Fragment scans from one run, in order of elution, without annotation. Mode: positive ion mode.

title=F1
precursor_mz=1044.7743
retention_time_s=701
peak_mz | Abundance
:-: | :-:
1043.0555 | 6
1041.2786 | 7
922.5304 | 8
921.5250 | 23
614.3953 | 8
308.2663 | 18
307.2632 | 100
263.2363 | 14
245.2268 | 8
133.0865 | 10

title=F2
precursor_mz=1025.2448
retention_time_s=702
peak_mz | Abundance
:-: | :-:
1025.2423 | 100
878.5023 | 8
877.4983 | 16
592.8820 | 5
592.3818 | 5
308.2663 | 12
307.2631 | 56
263.2365 | 10
245.2264 | 5
133.0875 | 4

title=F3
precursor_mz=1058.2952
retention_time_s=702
peak_mz | Abundance
:-: | :-:
1056.7576 | 23
1056.2612 | 43
1055.7571 | 34
1055.2483 | 12
1054.7446 | 13
309.2764 | 9
308.2672 | 24
307.2628 | 100
263.2365 | 10
133.0871 | 10

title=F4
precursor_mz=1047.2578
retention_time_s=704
peak_mz | Abundance
:-: | :-:
1047.2566 | 100
1044.3887 | 5
1044.0557 | 6
1043.7192 | 6
922.5280 | 5
921.5250 | 12
614.3945 | 6
308.2669 | 11
307.2631 | 56
263.2387 | 9

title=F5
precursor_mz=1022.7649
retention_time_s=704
peak_mz | Abundance
:-: | :-:
1020.7114 | 14
1020.3774 | 15
1020.0396 | 14
1019.7053 | 11
878.4996 | 12
877.4989 | 31
592.3794 | 13
308.2676 | 22
307.2635 | 100
263.2378 | 17

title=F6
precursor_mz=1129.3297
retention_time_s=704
peak_mz | Abundance
:-: | :-:
1129.3339 | 100
1053.6831 | 4
1052.6868 | 6
1051.6852 | 13
1007.6578 | 5
309.2747 | 4
308.2674 | 17
307.2641 | 88
263.2373 | 20
245.2277 | 11

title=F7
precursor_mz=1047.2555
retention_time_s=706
peak_mz | Abundance
:-: | :-:
1047.2546 | 100
1044.7393 | 5
1044.0555 | 6
1043.7239 | 6
922.5273 | 6
921.5265 | 14
308.2659 | 13
307.2631 | 55
263.2360 | 9
245.2258 | 5

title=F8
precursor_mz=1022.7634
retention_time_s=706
peak_mz | Abundance
:-: | :-:
1020.7116 | 13
1020.3729 | 16
1020.0352 | 13
878.5027 | 12
877.5034 | 27
592.3829 | 12
308.2672 | 23
307.2634 | 100
263.2368 | 16
245.2264 | 9

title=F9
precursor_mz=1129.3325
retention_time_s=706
peak_mz | Abundance
:-: | :-:
1129.3361 | 100
1127.7990 | 5
1052.6831 | 9
1051.6777 | 12
1007.6575 | 5
308.2667 | 18
307.2632 | 95
263.2376 | 19
245.2267 | 7
133.0908 | 5

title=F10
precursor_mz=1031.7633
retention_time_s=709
peak_mz | Abundance
:-: | :-:
1030.0599 | 7
1029.7174 | 12
1029.3795 | 15
1029.0487 | 14
1028.7047 | 11
921.5257 | 11
308.2671 | 24
307.2632 | 100
263.2366 | 16
133.0860 | 9

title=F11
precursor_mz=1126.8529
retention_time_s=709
peak_mz | Abundance
:-: | :-:
1122.7690 | 5
1052.6823 | 6
1051.6772 | 11
1007.6529 | 6
309.2737 | 8
308.2673 | 16
307.2640 | 100
263.2379 | 18
245.2254 | 10
133.0872 | 7

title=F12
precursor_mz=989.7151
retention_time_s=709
peak_mz | Abundance
:-: | :-:
989.7162 | 34
985.6895 | 6
833.4669 | 7
309.2789 | 10
308.2660 | 18
307.2644 | 100
263.2391 | 10
245.2251 | 12
179.1419 | 5
133.0863 | 9

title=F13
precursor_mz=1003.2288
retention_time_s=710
peak_mz | Abundance
:-: | :-:
1003.2311 | 100
1000.3633 | 11
1000.0314 | 17
999.6912 | 13
877.4966 | 8
833.4755 | 14
308.2677 | 21
307.2636 | 83
263.2380 | 12
133.0853 | 10

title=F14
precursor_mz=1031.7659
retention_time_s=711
peak_mz | Abundance
:-: | :-:
1030.0480 | 8
1029.7152 | 9
1029.3812 | 14
1029.0491 | 15
1028.6985 | 10
921.5320 | 10
308.2652 | 23
307.2631 | 100
263.2366 | 12
133.0872 | 13

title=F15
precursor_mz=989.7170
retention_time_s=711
peak_mz | Abundance
:-: | :-:
989.7202 | 36
986.0171 | 5
985.6898 | 8
833.4796 | 8
309.2775 | 10
308.2670 | 22
307.2637 | 100
263.2365 | 15
245.2272 | 7
133.0877 | 8

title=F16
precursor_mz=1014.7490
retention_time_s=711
peak_mz | Abundance
:-: | :-:
1013.2368 | 31
1012.7374 | 68
1012.2347 | 100
1011.7323 | 76
603.3706 | 5
309.2772 | 7
308.2675 | 16
307.2641 | 69
263.2378 | 10
133.0866 | 6

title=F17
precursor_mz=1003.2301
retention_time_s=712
peak_mz | Abundance
:-: | :-:
1003.2283 | 100
1000.3636 | 13
1000.0334 | 14
999.7025 | 15
877.5049 | 8
833.4766 | 12
308.2676 | 19
307.2640 | 86
263.2388 | 14
245.2263 | 8

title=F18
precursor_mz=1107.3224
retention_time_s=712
peak_mz | Abundance
:-: | :-:
1107.3162 | 100
1105.7947 | 6
1104.7993 | 8
1008.6581 | 7
1007.6577 | 12
309.2779 | 9
308.2671 | 17
307.2639 | 91
263.2370 | 15
245.2265 | 10

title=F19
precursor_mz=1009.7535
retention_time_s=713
peak_mz | Abundance
:-: | :-:
1006.3657 | 8
1006.0291 | 10
878.4976 | 7
877.4990 | 15
309.2767 | 10
308.2659 | 20
307.2631 | 100
263.2374 | 17
245.2266 | 9
133.0873 | 7

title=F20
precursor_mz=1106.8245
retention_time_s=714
peak_mz | Abundance
:-: | :-:
1106.8187 | 73
1104.7960 | 6
1103.4254 | 6
1008.6488 | 8
1007.6540 | 15
309.2737 | 8
308.2664 | 25
307.2637 | 100
263.2365 | 19
245.2230 | 10

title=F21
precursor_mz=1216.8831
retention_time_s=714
peak_mz | Abundance
:-: | :-:
1216.8815 | 65
1215.3816 | 4
351.2928 | 5
341.2284 | 5
309.2769 | 6
308.2667 | 26
307.2637 | 100
281.2496 | 4
263.2368 | 15
245.2242 | 7

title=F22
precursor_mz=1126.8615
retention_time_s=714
peak_mz | Abundance
:-: | :-:
1123.0988 | 7
1052.6793 | 8
1051.6799 | 9
1007.6443 | 5
309.2800 | 5
308.2672 | 21
307.2627 | 100
263.2397 | 20
245.2286 | 12
133.0882 | 7

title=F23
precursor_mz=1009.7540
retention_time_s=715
peak_mz | Abundance
:-: | :-:
1006.0352 | 11
1005.6907 | 8
878.5050 | 7
877.4976 | 18
309.2760 | 12
308.2679 | 19
307.2636 | 100
263.2388 | 13
245.2259 | 11
133.0870 | 11

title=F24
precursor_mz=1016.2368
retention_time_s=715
peak_mz | Abundance
:-: | :-:
1016.2355 | 37
1014.7033 | 14
1014.3705 | 13
1013.7336 | 19
1013.2350 | 49
1012.7352 | 92
1012.2347 | 77
877.4999 | 14
308.2674 | 22
307.2639 | 100

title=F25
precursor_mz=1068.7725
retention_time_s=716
peak_mz | Abundance
:-: | :-:
1068.7655 | 55
1065.0627 | 8
1064.7388 | 14
965.5497 | 9
309.2762 | 7
308.2670 | 17
307.2634 | 100
263.2356 | 12
245.2253 | 11
133.0860 | 12

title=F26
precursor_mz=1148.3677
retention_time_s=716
peak_mz | Abundance
:-: | :-:
1146.7755 | 8
919.5952 | 6
309.2691 | 7
308.2657 | 24
307.2630 | 100
263.2362 | 16
245.2279 | 11
239.1492 | 6
195.1247 | 6
133.0852 | 14

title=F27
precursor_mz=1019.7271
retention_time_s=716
peak_mz | Abundance
:-: | :-:
1016.7372 | 23
1016.2405 | 25
1015.7346 | 11
878.5046 | 10
877.4971 | 24
592.3812 | 11
308.2659 | 24
307.2635 | 100
263.2370 | 20
133.0874 | 11

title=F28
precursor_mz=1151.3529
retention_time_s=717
peak_mz | Abundance
:-: | :-:
1151.3455 | 100
963.6227 | 6
308.2685 | 18
307.2636 | 76
283.1754 | 6
263.2369 | 18
245.2253 | 9
239.1476 | 5
195.1210 | 5
133.0853 | 5

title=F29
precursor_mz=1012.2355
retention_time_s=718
peak_mz | Abundance
:-: | :-:
1012.2352 | 100
1010.7045 | 5
878.5014 | 5
877.4984 | 15
592.3843 | 5
309.2751 | 6
308.2677 | 15
307.2639 | 82
263.2362 | 12
245.2252 | 6

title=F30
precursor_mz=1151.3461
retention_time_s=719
peak_mz | Abundance
:-: | :-:
1151.3469 | 100
1149.8358 | 5
963.6155 | 5
308.2660 | 13
307.2635 | 72
263.2368 | 15
245.2251 | 9
195.1228 | 6
177.1116 | 4
133.0857 | 8

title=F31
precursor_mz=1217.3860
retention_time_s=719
peak_mz | Abundance
:-: | :-:
1217.3864 | 100
308.2669 | 18
307.2642 | 91
281.2500 | 3
264.2372 | 4
263.2362 | 17
245.2259 | 6
239.1509 | 4
133.0867 | 4
111.1168 | 5

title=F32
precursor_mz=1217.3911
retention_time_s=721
peak_mz | Abundance
:-: | :-:
1217.3848 | 100
767.5220 | 4
309.2811 | 5
308.2675 | 21
307.2642 | 80
281.2469 | 6
263.2373 | 14
245.2269 | 8
239.1483 | 5
195.1230 | 4

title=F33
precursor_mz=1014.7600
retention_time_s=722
peak_mz | Abundance
:-: | :-:
1013.2363 | 31
1012.7349 | 65
1012.2341 | 100
1011.7328 | 76
603.3727 | 5
309.2773 | 5
308.2657 | 12
307.2643 | 54
263.2360 | 7
245.2261 | 5

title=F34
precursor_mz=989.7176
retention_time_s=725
peak_mz | Abundance
:-: | :-:
989.7209 | 63
986.0198 | 6
985.6830 | 7
833.4722 | 14
309.2775 | 14
308.2649 | 19
307.2630 | 100
263.2382 | 17
245.2238 | 7
133.0875 | 8

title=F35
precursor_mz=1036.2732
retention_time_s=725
peak_mz | Abundance
:-: | :-:
1034.7443 | 57
1034.3787 | 12
1034.2499 | 94
1033.7452 | 69
1033.2310 | 14
1032.7357 | 8
308.2670 | 17
307.2634 | 100
263.2364 | 7
133.0867 | 8

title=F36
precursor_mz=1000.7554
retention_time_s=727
peak_mz | Abundance
:-: | :-:
999.0323 | 9
997.7585 | 11
997.2525 | 10
833.4709 | 21
581.3585 | 9
309.2784 | 8
308.2686 | 23
307.2628 | 100
263.2378 | 17
245.2254 | 9

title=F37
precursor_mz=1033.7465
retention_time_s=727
peak_mz | Abundance
:-: | :-:
1033.7424 | 75
1030.0393 | 9
1029.7206 | 9
921.5258 | 11
614.3898 | 6
309.2765 | 7
308.2663 | 25
307.2636 | 100
263.2360 | 12
245.2266 | 8

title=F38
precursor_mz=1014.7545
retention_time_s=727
peak_mz | Abundance
:-: | :-:
1013.2394 | 37
1012.7357 | 64
1012.2338 | 100
1011.7305 | 77
309.2776 | 6
308.2661 | 13
307.2632 | 52
263.2356 | 7
245.2266 | 5
133.0849 | 5

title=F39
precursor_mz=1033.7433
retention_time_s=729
peak_mz | Abundance
:-: | :-:
1033.7438 | 75
1030.0492 | 7
1029.7190 | 8
921.5283 | 11
308.2659 | 23
307.2637 | 100
263.2379 | 11
245.2265 | 9
177.1119 | 6
133.0876 | 8

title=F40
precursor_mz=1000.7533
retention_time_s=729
peak_mz | Abundance
:-: | :-:
997.7510 | 8
997.2562 | 12
834.4720 | 10
833.4738 | 23
570.3674 | 11
308.2643 | 20
307.2641 | 100
263.2343 | 12
245.2249 | 8
133.0862 | 10

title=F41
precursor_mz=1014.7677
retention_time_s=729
peak_mz | Abundance
:-: | :-:
1013.2363 | 28
1012.7365 | 69
1012.2341 | 100
1011.7318 | 74
603.3705 | 4
309.2746 | 4
308.2655 | 9
307.2632 | 42
263.2372 | 6
133.0871 | 5

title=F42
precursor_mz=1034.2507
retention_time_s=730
peak_mz | Abundance
:-: | :-:
1034.2485 | 85
1032.7299 | 15
921.5248 | 10
308.2667 | 22
307.2638 | 100
263.2374 | 10
245.2263 | 7
177.1117 | 5
166.0910 | 6
133.0877 | 11

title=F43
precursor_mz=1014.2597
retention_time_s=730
peak_mz | Abundance
:-: | :-:
1014.2463 | 5
1012.7352 | 70
1012.2348 | 100
1011.7319 | 88
877.4934 | 5
309.2758 | 8
308.2660 | 8
307.2632 | 48
263.2385 | 8
133.0874 | 5

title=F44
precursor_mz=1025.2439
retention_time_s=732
peak_mz | Abundance
:-: | :-:
1025.2434 | 100
878.5002 | 4
877.5007 | 12
603.3703 | 4
592.8871 | 4
592.3835 | 4
308.2676 | 8
307.2638 | 37
263.2370 | 7
245.2263 | 5

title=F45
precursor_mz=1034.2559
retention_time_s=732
peak_mz | Abundance
:-: | :-:
1034.2468 | 88
1032.7374 | 14
1030.0486 | 4
921.5259 | 9
308.2686 | 19
307.2636 | 100
263.2370 | 20
245.2268 | 9
239.1492 | 6
133.0855 | 8

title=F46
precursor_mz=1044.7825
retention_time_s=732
peak_mz | Abundance
:-: | :-:
1041.7733 | 11
1041.2836 | 17
921.5214 | 19
309.2794 | 9
308.2654 | 19
307.2641 | 100
263.2369 | 15
245.2270 | 12
144.0759 | 8
133.0875 | 10

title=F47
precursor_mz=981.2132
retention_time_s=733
peak_mz | Abundance
:-: | :-:
981.2159 | 58
977.0168 | 7
833.4719 | 8
789.4421 | 9
309.2788 | 10
308.2682 | 20
307.2633 | 100
283.2624 | 5
263.2366 | 10
245.2275 | 9

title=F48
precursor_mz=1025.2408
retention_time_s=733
peak_mz | Abundance
:-: | :-:
1025.2426 | 100
878.5030 | 5
877.4985 | 12
592.8846 | 3
592.3841 | 5
308.2664 | 8
307.2629 | 37
263.2375 | 6
245.2253 | 3
133.0858 | 3

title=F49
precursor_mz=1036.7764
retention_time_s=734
peak_mz | Abundance
:-: | :-:
1035.2484 | 35
1035.0444 | 25
1034.7465 | 66
1034.3851 | 20
1034.2480 | 92
1033.7419 | 74
1033.2272 | 17
308.2636 | 20
307.2642 | 100
263.2377 | 13

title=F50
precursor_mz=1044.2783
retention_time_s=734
peak_mz | Abundance
:-: | :-:
1041.7842 | 11
1041.2808 | 16
1040.7665 | 9
921.5225 | 15
614.8972 | 10
308.2662 | 30
307.2635 | 100
263.2372 | 20
245.2280 | 14
133.0862 | 8

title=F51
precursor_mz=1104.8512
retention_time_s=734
peak_mz | Abundance
:-: | :-:
1102.7601 | 5
1051.6821 | 5
1008.6453 | 8
1007.6506 | 18
309.2795 | 5
308.2673 | 20
307.2631 | 100
263.2366 | 14
245.2270 | 10
133.0897 | 5

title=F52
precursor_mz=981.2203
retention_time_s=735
peak_mz | Abundance
:-: | :-:
981.2134 | 62
833.4764 | 6
789.4489 | 10
309.2772 | 7
308.2679 | 21
307.2639 | 100
283.2635 | 9
263.2360 | 14
245.2271 | 7
133.0856 | 12

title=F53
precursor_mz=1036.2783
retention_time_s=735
peak_mz | Abundance
:-: | :-:
1034.7423 | 68
1034.3789 | 15
1034.2466 | 97
1033.7421 | 79
1033.2305 | 11
1032.7236 | 10
308.2668 | 28
307.2626 | 100
263.2369 | 11
133.0866 | 10

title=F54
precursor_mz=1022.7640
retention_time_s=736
peak_mz | Abundance
:-: | :-:
1020.7130 | 14
1020.3688 | 16
1020.0370 | 14
1019.7073 | 11
877.4990 | 30
603.3751 | 12
308.2674 | 20
307.2634 | 100
263.2373 | 16
133.0872 | 10

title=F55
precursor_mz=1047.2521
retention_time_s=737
peak_mz | Abundance
:-: | :-:
1047.2548 | 100
1044.7367 | 7
1044.3854 | 10
1044.0612 | 14
1043.7222 | 11
1043.3901 | 6
921.5268 | 14
308.2664 | 13
307.2635 | 73
263.2365 | 11

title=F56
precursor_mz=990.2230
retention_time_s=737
peak_mz | Abundance
:-: | :-:
990.2233 | 100
988.6946 | 4
834.4785 | 5
833.4752 | 14
309.2774 | 8
308.2647 | 19
307.2632 | 80
263.2374 | 9
245.2258 | 7
133.0845 | 6

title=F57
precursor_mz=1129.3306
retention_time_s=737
peak_mz | Abundance
:-: | :-:
1129.3348 | 100
1008.6500 | 5
1007.6485 | 9
309.2735 | 5
308.2660 | 16
307.2635 | 77
264.2426 | 6
263.2382 | 24
245.2262 | 8
133.0861 | 6

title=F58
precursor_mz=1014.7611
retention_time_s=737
peak_mz | Abundance
:-: | :-:
1013.2393 | 33
1012.7360 | 77
1012.2352 | 100
1011.7350 | 91
743.4863 | 4
603.3726 | 4
308.2662 | 11
307.2631 | 48
263.2326 | 5
133.0839 | 5

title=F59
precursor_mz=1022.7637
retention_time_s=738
peak_mz | Abundance
:-: | :-:
1020.7139 | 11
1020.3752 | 12
1020.0362 | 15
1019.7047 | 9
878.5026 | 10
877.5002 | 27
592.3829 | 10
308.2677 | 16
307.2630 | 100
263.2375 | 15

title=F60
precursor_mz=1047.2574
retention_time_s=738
peak_mz | Abundance
:-: | :-:
1047.2563 | 100
1044.7318 | 9
1044.3932 | 16
1044.0548 | 12
1043.7245 | 10
921.5203 | 12
308.2663 | 18
307.2628 | 69
263.2354 | 7
245.2289 | 7

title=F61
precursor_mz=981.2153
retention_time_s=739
peak_mz | Abundance
:-: | :-:
981.2181 | 77
833.4794 | 8
789.4437 | 9
309.2753 | 7
308.2650 | 19
307.2636 | 100
283.2638 | 7
263.2364 | 11
245.2274 | 8
133.0849 | 7

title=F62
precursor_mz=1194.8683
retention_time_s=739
peak_mz | Abundance
:-: | :-:
1194.8717 | 83
1183.7644 | 8
308.2669 | 23
307.2639 | 100
281.2483 | 9
264.2415 | 5
263.2378 | 20
245.2262 | 7
239.1507 | 5
133.0859 | 10

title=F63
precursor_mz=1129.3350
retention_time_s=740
peak_mz | Abundance
:-: | :-:
1129.3348 | 100
1127.8127 | 6
1127.3159 | 5
1051.6823 | 5
1007.6558 | 10
309.2731 | 6
308.2681 | 15
307.2646 | 71
263.2401 | 23
245.2261 | 9

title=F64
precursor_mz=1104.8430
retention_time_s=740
peak_mz | Abundance
:-: | :-:
1102.7540 | 6
1051.6648 | 5
1008.6537 | 11
1007.6489 | 18
657.9587 | 5
309.2761 | 5
308.2667 | 21
307.2637 | 100
263.2369 | 16
245.2263 | 6

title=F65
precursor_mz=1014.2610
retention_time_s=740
peak_mz | Abundance
:-: | :-:
1012.7361 | 73
1012.2352 | 100
1011.7332 | 90
1011.2209 | 5
603.3732 | 4
309.2793 | 4
308.2667 | 8
307.2639 | 51
263.2371 | 5
133.0879 | 5

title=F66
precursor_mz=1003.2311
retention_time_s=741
peak_mz | Abundance
:-: | :-:
1003.2285 | 100
1000.3641 | 4
999.6940 | 6
877.5026 | 4
834.4782 | 4
833.4725 | 11
308.2663 | 8
307.2631 | 41
263.2358 | 6
245.2266 | 5

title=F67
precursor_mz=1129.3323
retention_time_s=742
peak_mz | Abundance
:-: | :-:
1129.3329 | 100
1127.8259 | 5
1127.7935 | 5
1127.3135 | 4
1007.6525 | 8
308.2668 | 18
307.2643 | 79
263.2383 | 18
245.2265 | 10
133.0877 | 7

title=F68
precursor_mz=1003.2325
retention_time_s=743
peak_mz | Abundance
:-: | :-:
1003.2287 | 100
1000.0190 | 5
999.6948 | 5
834.4772 | 5
833.4755 | 12
570.3683 | 4
308.2674 | 11
307.2638 | 43
263.2373 | 8
245.2278 | 6

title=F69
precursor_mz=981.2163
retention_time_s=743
peak_mz | Abundance
:-: | :-:
981.2181 | 100
833.4742 | 8
790.4771 | 6
789.4500 | 7
309.2773 | 10
308.2673 | 20
307.2643 | 99
263.2388 | 19
245.2260 | 7
133.0847 | 12

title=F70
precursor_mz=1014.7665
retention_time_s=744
peak_mz | Abundance
:-: | :-:
1013.2396 | 33
1012.7369 | 59
1012.2342 | 100
1011.7338 | 75
1011.2147 | 5
603.3734 | 4
308.2660 | 10
307.2627 | 45
263.2374 | 5
133.0870 | 4

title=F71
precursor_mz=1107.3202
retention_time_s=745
peak_mz | Abundance
:-: | :-:
1107.3204 | 100
1051.6693 | 4
1008.6477 | 8
1007.6449 | 19
657.4553 | 4
308.2661 | 17
307.2637 | 69
263.2365 | 14
245.2269 | 10
133.0862 | 4

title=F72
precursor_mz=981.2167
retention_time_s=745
peak_mz | Abundance
:-: | :-:
981.2171 | 100
833.4705 | 10
789.4468 | 9
309.2772 | 7
308.2679 | 13
307.2640 | 89
283.2640 | 5
263.2350 | 5
245.2266 | 8
133.0862 | 6

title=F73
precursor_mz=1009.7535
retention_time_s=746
peak_mz | Abundance
:-: | :-:
1006.3782 | 8
1006.0310 | 8
1005.7047 | 15
878.4917 | 8
877.5028 | 16
592.3790 | 8
308.2673 | 20
307.2630 | 100
263.2366 | 13
245.2290 | 11

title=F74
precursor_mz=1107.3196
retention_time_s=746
peak_mz | Abundance
:-: | :-:
1107.3209 | 100
1009.6557 | 5
1008.6553 | 11
1007.6470 | 13
657.4551 | 6
309.2768 | 4
308.2651 | 15
307.2630 | 68
263.2375 | 12
245.2239 | 9

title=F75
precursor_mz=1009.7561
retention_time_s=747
peak_mz | Abundance
:-: | :-:
1006.3579 | 7
1006.0254 | 8
1005.6943 | 14
877.4966 | 17
592.3791 | 7
309.2754 | 7
308.2661 | 20
307.2637 | 100
263.2381 | 12
245.2250 | 7

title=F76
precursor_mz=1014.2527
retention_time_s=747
peak_mz | Abundance
:-: | :-:
1012.7377 | 69
1012.2332 | 100
1011.7310 | 88
1010.7114 | 6
877.4919 | 5
309.2746 | 5
308.2656 | 13
307.2643 | 52
263.2393 | 8
177.1120 | 4

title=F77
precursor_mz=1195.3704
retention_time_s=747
peak_mz | Abundance
:-: | :-:
1195.3724 | 100
1183.7454 | 6
385.2609 | 5
309.2776 | 5
308.2671 | 19
307.2622 | 74
263.2341 | 14
245.2256 | 8
239.1484 | 5
133.0867 | 6

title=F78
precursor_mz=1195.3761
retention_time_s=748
peak_mz | Abundance
:-: | :-:
1195.3761 | 100
1193.3859 | 5
1184.7612 | 6
1183.7577 | 6
309.2781 | 6
308.2683 | 22
307.2640 | 91
263.2376 | 12
245.2241 | 7
89.0613 | 4

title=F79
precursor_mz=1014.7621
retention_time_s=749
peak_mz | Abundance
:-: | :-:
1013.2383 | 30
1012.7370 | 70
1012.2354 | 100
1011.7323 | 80
1011.2172 | 7
309.2728 | 4
308.2672 | 11
307.2636 | 54
263.2364 | 5
133.0863 | 6

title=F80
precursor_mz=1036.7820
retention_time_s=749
peak_mz | Abundance
:-: | :-:
1035.2577 | 14
1035.0477 | 27
1034.7334 | 61
1034.3848 | 20
1034.2504 | 69
1033.7446 | 54
1033.2363 | 13
1032.7281 | 9
308.2661 | 26
307.2628 | 100

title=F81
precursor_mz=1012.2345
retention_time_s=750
peak_mz | Abundance
:-: | :-:
1012.2339 | 100
1010.7159 | 7
1010.3708 | 5
878.5041 | 6
877.4988 | 13
308.2675 | 16
307.2632 | 65
263.2357 | 10
245.2251 | 6
133.0871 | 9

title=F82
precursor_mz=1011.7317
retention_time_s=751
peak_mz | Abundance
:-: | :-:
1011.7335 | 100
1010.0372 | 8
878.5104 | 6
877.5004 | 18
309.2758 | 7
308.2670 | 21
307.2640 | 92
263.2367 | 10
245.2249 | 8
133.0874 | 6

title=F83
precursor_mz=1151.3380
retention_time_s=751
peak_mz | Abundance
:-: | :-:
1151.3473 | 100
1149.3186 | 6
963.6239 | 4
308.2666 | 12
307.2637 | 57
264.2399 | 4
263.2375 | 9
245.2249 | 4
239.1521 | 4
133.0869 | 9

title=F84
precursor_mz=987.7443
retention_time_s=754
peak_mz | Abundance
:-: | :-:
985.6869 | 13
985.3595 | 17
985.0140 | 13
984.6804 | 13
833.4723 | 24
570.3685 | 10
309.2750 | 12
308.2683 | 18
307.2642 | 100
263.2384 | 16

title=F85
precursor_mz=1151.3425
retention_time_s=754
peak_mz | Abundance
:-: | :-:
1151.3511 | 100
1149.3235 | 7
1008.6412 | 6
1007.6539 | 6
308.2684 | 17
307.2640 | 76
263.2378 | 12
245.2296 | 9
239.1532 | 9
133.0848 | 9

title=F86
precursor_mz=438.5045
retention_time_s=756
peak_mz | Abundance
:-: | :-:
438.5046 | 100
214.2522 | 4

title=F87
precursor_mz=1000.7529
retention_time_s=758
peak_mz | Abundance
:-: | :-:
997.2541 | 9
877.5007 | 9
834.4790 | 14
833.4727 | 35
581.3585 | 10
570.3657 | 14
308.2667 | 25
307.2632 | 100
263.2390 | 16
245.2265 | 12

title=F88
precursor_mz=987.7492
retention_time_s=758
peak_mz | Abundance
:-: | :-:
985.6925 | 11
985.3552 | 10
985.0151 | 13
984.6805 | 11
833.4754 | 18
581.3632 | 8
309.2784 | 13
308.2682 | 21
307.2643 | 100
263.2390 | 15

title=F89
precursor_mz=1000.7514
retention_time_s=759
peak_mz | Abundance
:-: | :-:
997.2592 | 9
834.4751 | 12
833.4734 | 35
721.4799 | 9
581.3583 | 14
570.3684 | 11
308.2673 | 20
307.2636 | 100
263.2376 | 21
245.2274 | 11

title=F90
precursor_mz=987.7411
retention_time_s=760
peak_mz | Abundance
:-: | :-:
985.6878 | 14
985.3531 | 14
985.0196 | 18
984.6845 | 12
834.4724 | 12
833.4778 | 25
309.2770 | 13
308.2672 | 29
307.2633 | 100
263.2358 | 20

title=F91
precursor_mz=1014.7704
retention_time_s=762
peak_mz | Abundance
:-: | :-:
1013.2365 | 29
1012.7367 | 65
1012.2343 | 100
1011.7330 | 89
1011.2212 | 7
603.3687 | 5
308.2687 | 13
307.2634 | 56
263.2340 | 8
133.0873 | 10

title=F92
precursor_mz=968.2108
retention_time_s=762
peak_mz | Abundance
:-: | :-:
968.2083 | 81
966.6772 | 23
966.3384 | 38
966.0114 | 39
965.6761 | 22
309.2765 | 15
308.2709 | 22
307.2639 | 100
263.2380 | 15
133.0867 | 10

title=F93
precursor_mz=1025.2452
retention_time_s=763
peak_mz | Abundance
:-: | :-:
1025.2430 | 100
878.4967 | 5
877.5073 | 9
592.8828 | 3
592.3799 | 4
308.2657 | 9
307.2635 | 37
263.2367 | 6
245.2247 | 3
188.1052 | 3

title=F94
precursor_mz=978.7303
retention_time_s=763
peak_mz | Abundance
:-: | :-:
976.6804 | 19
976.3447 | 25
976.0118 | 31
975.6711 | 23
975.2360 | 13
789.4551 | 13
309.2773 | 12
308.2653 | 25
307.2617 | 100
263.2362 | 15

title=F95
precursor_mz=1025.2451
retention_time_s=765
peak_mz | Abundance
:-: | :-:
1025.2418 | 100
878.5035 | 4
877.5004 | 9
603.3749 | 4
592.3790 | 4
308.2667 | 9
307.2642 | 45
263.2398 | 7
245.2279 | 5
133.0875 | 3

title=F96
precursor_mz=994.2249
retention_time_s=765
peak_mz | Abundance
:-: | :-:
994.2272 | 34
991.7166 | 21
991.3519 | 12
991.2261 | 51
991.0132 | 15
990.7182 | 100
990.2206 | 82
833.4744 | 11
308.2663 | 13
307.2628 | 81

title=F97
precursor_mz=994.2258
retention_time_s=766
peak_mz | Abundance
:-: | :-:
994.2278 | 39
991.7259 | 19
991.3525 | 12
991.2280 | 39
991.0285 | 11
990.7248 | 100
990.2206 | 73
833.4706 | 11
309.2775 | 9
307.2627 | 57

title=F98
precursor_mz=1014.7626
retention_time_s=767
peak_mz | Abundance
:-: | :-:
1013.2407 | 26
1012.7375 | 67
1012.2366 | 100
1011.7333 | 83
1011.2220 | 10
1010.7207 | 7
308.2662 | 15
307.2630 | 63
263.2385 | 12
133.0864 | 5

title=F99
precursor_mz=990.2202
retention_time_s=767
peak_mz | Abundance
:-: | :-:
990.2209 | 100
834.4724 | 7
833.4748 | 12
581.3583 | 4
570.3646 | 3
309.2755 | 8
308.2660 | 13
307.2643 | 54
263.2357 | 9
245.2215 | 4

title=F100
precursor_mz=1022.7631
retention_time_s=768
peak_mz | Abundance
:-: | :-:
1021.0385 | 12
1020.7048 | 20
1020.3751 | 23
1020.0388 | 20
1019.7771 | 9
877.4962 | 20
592.3804 | 12
308.2664 | 20
307.2634 | 100
263.2362 | 12

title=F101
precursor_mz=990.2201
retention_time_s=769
peak_mz | Abundance
:-: | :-:
990.2192 | 100
862.1021 | 4
834.4785 | 7
833.4720 | 12
581.3594 | 5
309.2772 | 9
308.2667 | 12
307.2634 | 56
263.2369 | 7
245.2251 | 5

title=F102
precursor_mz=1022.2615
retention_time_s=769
peak_mz | Abundance
:-: | :-:
1020.7065 | 23
1020.3739 | 24
1020.0384 | 19
1019.7106 | 12
1019.2645 | 15
1018.7662 | 12
877.4974 | 21
308.2679 | 21
307.2628 | 100
263.2379 | 18

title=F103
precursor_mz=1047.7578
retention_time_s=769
peak_mz | Abundance
:-: | :-:
1047.7551 | 88
1044.7231 | 13
1044.3849 | 17
1044.0533 | 22
1043.7256 | 11
308.2642 | 25
307.2620 | 100
263.2379 | 15
245.2276 | 11
133.0856 | 11

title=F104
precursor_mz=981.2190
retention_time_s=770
peak_mz | Abundance
:-: | :-:
981.2158 | 100
833.4674 | 7
790.4520 | 4
789.4478 | 11
309.2717 | 5
308.2689 | 6
307.2627 | 46
263.2360 | 5
245.2268 | 5
133.0867 | 4

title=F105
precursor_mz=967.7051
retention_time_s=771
peak_mz | Abundance
:-: | :-:
967.7089 | 80
966.0048 | 34
965.6575 | 12
789.4475 | 24
548.3532 | 10
309.2736 | 8
308.2672 | 12
307.2640 | 100
263.2398 | 9
245.2295 | 10

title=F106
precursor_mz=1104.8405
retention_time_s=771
peak_mz | Abundance
:-: | :-:
1051.6721 | 6
1008.6533 | 12
1007.6557 | 18
657.4656 | 5
309.2706 | 6
308.2654 | 17
307.2629 | 100
264.2409 | 5
263.2360 | 17
245.2270 | 9

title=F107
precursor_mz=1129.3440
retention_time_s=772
peak_mz | Abundance
:-: | :-:
1129.3342 | 100
1127.7843 | 7
1126.7870 | 5
1008.6437 | 4
1007.6403 | 6
308.2646 | 9
307.2629 | 64
263.2370 | 16
245.2301 | 7
133.0818 | 4

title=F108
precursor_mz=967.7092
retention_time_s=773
peak_mz | Abundance
:-: | :-:
967.7067 | 100
966.0116 | 30
965.6835 | 13
965.3187 | 6
789.4480 | 11
309.2782 | 11
308.2674 | 26
307.2638 | 83
263.2361 | 15
144.0765 | 8

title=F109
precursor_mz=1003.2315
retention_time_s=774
peak_mz | Abundance
:-: | :-:
1003.2292 | 100
1000.3646 | 3
834.4761 | 4
833.4734 | 12
581.3586 | 4
570.3716 | 4
308.2676 | 6
307.2635 | 29
263.2388 | 7
245.2260 | 3

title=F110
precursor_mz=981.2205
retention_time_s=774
peak_mz | Abundance
:-: | :-:
981.2171 | 100
833.4783 | 6
790.4501 | 5
789.4442 | 11
548.3519 | 4
308.2691 | 10
307.2633 | 44
263.2365 | 8
245.2253 | 6
133.0873 | 4

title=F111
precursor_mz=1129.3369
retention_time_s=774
peak_mz | Abundance
:-: | :-:
1129.3322 | 100
1127.8331 | 6
1126.7998 | 5
1007.6562 | 6
308.2680 | 10
307.2625 | 77
263.2375 | 16
245.2262 | 6
239.1521 | 6
195.1231 | 6

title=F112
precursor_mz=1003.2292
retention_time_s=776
peak_mz | Abundance
:-: | :-:
1003.2299 | 100
1000.0286 | 3
834.4705 | 4
833.4723 | 11
581.3584 | 4
570.8671 | 3
570.3685 | 3
308.2665 | 7
307.2638 | 29
263.2385 | 6

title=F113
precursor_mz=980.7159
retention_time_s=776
peak_mz | Abundance
:-: | :-:
980.7116 | 100
976.6832 | 4
790.4527 | 6
789.4417 | 13
559.3448 | 4
309.2759 | 4
308.2665 | 9
307.2636 | 52
263.2376 | 10
245.2258 | 5

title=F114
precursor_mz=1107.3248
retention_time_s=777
peak_mz | Abundance
:-: | :-:
1107.3207 | 100
1104.8002 | 5
1051.6820 | 5
1009.6538 | 4
1008.6510 | 11
1007.6508 | 13
308.2664 | 14
307.2637 | 77
263.2367 | 15
245.2275 | 10

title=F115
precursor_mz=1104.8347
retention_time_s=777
peak_mz | Abundance
:-: | :-:
1103.0940 | 5
1102.7645 | 6
1102.4303 | 5
1008.6501 | 10
1007.6517 | 15
309.2746 | 6
308.2669 | 23
307.2630 | 100
263.2371 | 21
245.2256 | 11

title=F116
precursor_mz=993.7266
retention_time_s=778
peak_mz | Abundance
:-: | :-:
993.7219 | 28
991.7243 | 13
991.3583 | 11
991.2238 | 36
991.0236 | 11
990.7192 | 83
990.2217 | 100
989.7189 | 48
308.2659 | 10
307.2632 | 44

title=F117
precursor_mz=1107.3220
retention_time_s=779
peak_mz | Abundance
:-: | :-:
1107.3207 | 100
1105.8016 | 4
1008.6483 | 8
1007.6484 | 14
657.4581 | 5
309.2704 | 4
308.2670 | 17
307.2630 | 68
263.2344 | 13
245.2251 | 7

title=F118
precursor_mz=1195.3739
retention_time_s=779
peak_mz | Abundance
:-: | :-:
1195.3728 | 100
1184.7632 | 7
1183.7551 | 9
309.2748 | 5
308.2671 | 13
307.2635 | 69
264.2371 | 4
263.2364 | 15
245.2261 | 5
133.0867 | 5

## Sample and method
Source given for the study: food metagenome
Instrument: maXis
Study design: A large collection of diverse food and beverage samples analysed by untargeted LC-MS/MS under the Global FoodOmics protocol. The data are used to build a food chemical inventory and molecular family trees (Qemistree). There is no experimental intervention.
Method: dilution 1x
Material: Beet cold pressed (carrot, apple, ginger, lemon too)
Title: GFOP - subsets - Qemistree
Tags: food, global foodomics
Accession: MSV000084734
